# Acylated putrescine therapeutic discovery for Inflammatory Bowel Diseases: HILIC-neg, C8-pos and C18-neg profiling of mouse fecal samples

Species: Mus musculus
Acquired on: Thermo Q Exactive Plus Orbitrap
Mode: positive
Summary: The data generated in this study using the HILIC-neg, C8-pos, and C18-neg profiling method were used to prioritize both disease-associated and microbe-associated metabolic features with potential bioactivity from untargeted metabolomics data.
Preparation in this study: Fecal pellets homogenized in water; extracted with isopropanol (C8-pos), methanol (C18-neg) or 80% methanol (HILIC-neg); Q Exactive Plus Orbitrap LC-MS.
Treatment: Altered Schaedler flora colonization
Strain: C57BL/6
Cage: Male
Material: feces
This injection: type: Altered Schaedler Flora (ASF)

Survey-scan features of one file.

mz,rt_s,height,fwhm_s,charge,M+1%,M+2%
229.118,42,5.1e5,4,-,-,-
258.207,42,5.0e5,3,-,-,-
334.213,42,5.0e5,4,-,-,-
430.266,42,4.9e5,3,-,-,-
296.161,42,4.8e5,4,-,-,-
253.155,42,4.8e5,4,-,-,-
332.197,42,4.7e5,3,-,-,-
322.176,42,4.7e5,4,-,-,-
446.228,42,4.7e5,2,-,-,-
451.218,42,4.6e5,3,-,-,-
515.285,42,4.6e5,4,-,-,-
498.261,42,4.4e5,4,-,-,-
360.192,42,4.4e5,3,-,-,-
561.252,42,4.3e5,3,-,-,-
364.187,42,4.3e5,4,-,-,-
341.171,42,4.2e5,4,-,-,-
414.170,42,4.1e5,3,-,-,-
254.103,42,4.1e5,4,-,-,-
357.213,42,4.0e5,3,-,-,-
339.155,42,4.0e5,4,-,-,-
232.155,42,3.9e5,3,-,-,-
515.316,42,3.9e5,3,-,-,-
425.240,42,3.9e5,4,-,-,-
365.192,42,3.9e5,3,-,-,-
293.150,42,3.9e5,4,-,-,-
356.228,42,3.8e5,2,-,-,-
352.187,42,3.8e5,3,-,-,-
233.150,42,3.8e5,3,-,-,-
448.154,42,3.8e5,4,-,-,-
279.171,42,3.7e5,4,-,-,-
400.183,42,3.7e5,2,-,-,-
386.239,42,3.7e5,4,-,-,-
259.129,42,3.7e5,9,-,-,-
235.144,42,3.6e5,4,-,-,-
309.181,42,3.6e5,4,-,-,-
320.280,42,3.6e5,3,-,-,-
365.171,42,3.6e5,4,-,-,-
362.218,42,3.6e5,4,-,-,-
283.175,42,3.5e5,3,-,-,-
675.841,42,3.5e5,3,-,-,-
